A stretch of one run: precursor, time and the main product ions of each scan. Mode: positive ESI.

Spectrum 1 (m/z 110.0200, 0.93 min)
VERY STRONG (50-100%)	87.004
STRONG (15-50%)	77.999
MEDIUM (4-15%)	72.938; 88.005; 96.009
WEAK (0-4%)	90.948

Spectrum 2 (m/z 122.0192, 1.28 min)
VERY STRONG (50-100%)	122.019
STRONG (15-50%)	97.008
MEDIUM (4-15%)	78.997; 84.960; 99.003
WEAK (0-4%)	60.987; 62.929; 79.018; 100.024; 102.970; 104.009; 110.982; 116.966; 120.023

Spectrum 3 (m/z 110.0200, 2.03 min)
VERY STRONG (50-100%)	87.004
STRONG (15-50%)	77.999
MEDIUM (4-15%)	72.938; 88.005; 90.948; 96.009
WEAK (0-4%)	69.934

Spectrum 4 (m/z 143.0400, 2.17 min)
VERY STRONG (50-100%)	120.024
STRONG (15-50%)	84.960; 97.008
MEDIUM (4-15%)	60.987; 78.997; 102.013

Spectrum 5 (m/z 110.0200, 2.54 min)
VERY STRONG (50-100%)	87.004
STRONG (15-50%)	77.999; 88.004
MEDIUM (4-15%)	69.934; 81.070; 96.009
WEAK (0-4%)	68.963; 72.937; 97.010; 105.003

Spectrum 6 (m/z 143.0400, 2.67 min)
VERY STRONG (50-100%)	120.024
STRONG (15-50%)	84.960; 97.008
MEDIUM (4-15%)	78.997; 102.013
WEAK (0-4%)	60.958; 60.987; 118.968

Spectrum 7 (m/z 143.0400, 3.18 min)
VERY STRONG (50-100%)	120.024
STRONG (15-50%)	97.008
MEDIUM (4-15%)	78.997; 79.018; 84.960; 102.013; 118.967; 120.965
WEAK (0-4%)	60.958; 60.987

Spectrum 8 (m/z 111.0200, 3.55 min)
VERY STRONG (50-100%)	70.958; 88.004
STRONG (15-50%)	69.934; 70.942; 87.004; 88.969; 97.010
MEDIUM (4-15%)	55.935; 77.999; 88.953; 89.002; 98.007
WEAK (0-4%)	68.963

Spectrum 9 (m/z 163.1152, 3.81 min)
VERY STRONG (50-100%)	100.024; 121.957; 139.982
STRONG (15-50%)	80.931; 80.945; 116.966; 118.035; 140.030; 140.973
MEDIUM (4-15%)	52.967; 55.935; 82.014; 90.948; 113.964; 139.967; 140.983

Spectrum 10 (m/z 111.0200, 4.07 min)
VERY STRONG (50-100%)	70.958; 88.004
STRONG (15-50%)	69.934; 70.942; 87.004; 88.968; 89.002; 97.010
MEDIUM (4-15%)	55.935; 72.937; 77.999; 88.952; 96.010; 98.007

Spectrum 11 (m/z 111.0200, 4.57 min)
VERY STRONG (50-100%)	70.958; 87.004; 88.004
STRONG (15-50%)	70.942; 88.968; 89.002; 97.010
MEDIUM (4-15%)	55.935; 69.934; 77.999; 88.952; 98.007

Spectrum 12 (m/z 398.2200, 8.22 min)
VERY STRONG (50-100%)	115.964
MEDIUM (4-15%)	133.975; 176.986; 201.023; 333.172; 333.826; 351.187; 358.733

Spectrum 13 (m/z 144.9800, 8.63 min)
VERY STRONG (50-100%)	121.966
STRONG (15-50%)	62.929
MEDIUM (4-15%)	103.956; 144.982

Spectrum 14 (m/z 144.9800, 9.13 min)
VERY STRONG (50-100%)	121.966
STRONG (15-50%)	62.929
MEDIUM (4-15%)	103.956
WEAK (0-4%)	144.982

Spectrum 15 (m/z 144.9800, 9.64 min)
VERY STRONG (50-100%)	121.966
STRONG (15-50%)	62.929
MEDIUM (4-15%)	103.956; 144.982

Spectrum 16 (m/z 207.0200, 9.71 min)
VERY STRONG (50-100%)	115.964
STRONG (15-50%)	133.975
MEDIUM (4-15%)	165.992; 184.002
WEAK (0-4%)	116.972; 156.991

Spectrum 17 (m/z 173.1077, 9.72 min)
VERY STRONG (50-100%)	173.107
WEAK (0-4%)	74.991; 112.937

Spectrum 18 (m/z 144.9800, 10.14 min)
VERY STRONG (50-100%)	121.966
STRONG (15-50%)	62.929
MEDIUM (4-15%)	103.956
WEAK (0-4%)	144.982

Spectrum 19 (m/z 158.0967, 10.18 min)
VERY STRONG (50-100%)	158.097
STRONG (15-50%)	90.977
MEDIUM (4-15%)	53.066; 102.092; 117.960

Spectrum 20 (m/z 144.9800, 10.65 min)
VERY STRONG (50-100%)	121.966
STRONG (15-50%)	62.930
MEDIUM (4-15%)	103.956; 144.982

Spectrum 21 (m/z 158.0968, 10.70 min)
VERY STRONG (50-100%)	90.977; 158.097
MEDIUM (4-15%)	67.962; 78.999; 102.091
WEAK (0-4%)	50.925; 66.047

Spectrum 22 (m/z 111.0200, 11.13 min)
VERY STRONG (50-100%)	70.065
STRONG (15-50%)	53.860; 62.163
MEDIUM (4-15%)	61.171; 72.701

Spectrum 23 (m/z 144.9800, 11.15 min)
VERY STRONG (50-100%)	121.966
STRONG (15-50%)	62.929
MEDIUM (4-15%)	103.956; 144.982

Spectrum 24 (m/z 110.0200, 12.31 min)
VERY STRONG (50-100%)	87.004
STRONG (15-50%)	77.999
MEDIUM (4-15%)	68.963; 69.934; 72.938; 88.004; 96.009
WEAK (0-4%)	70.942; 90.948

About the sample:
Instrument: Q Exactive
Study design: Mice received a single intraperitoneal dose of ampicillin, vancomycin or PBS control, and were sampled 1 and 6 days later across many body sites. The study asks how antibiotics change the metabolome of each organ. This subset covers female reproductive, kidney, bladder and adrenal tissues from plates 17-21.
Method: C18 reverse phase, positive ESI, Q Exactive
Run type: blank
Project: ABX 3D Mouse Plates 17-21
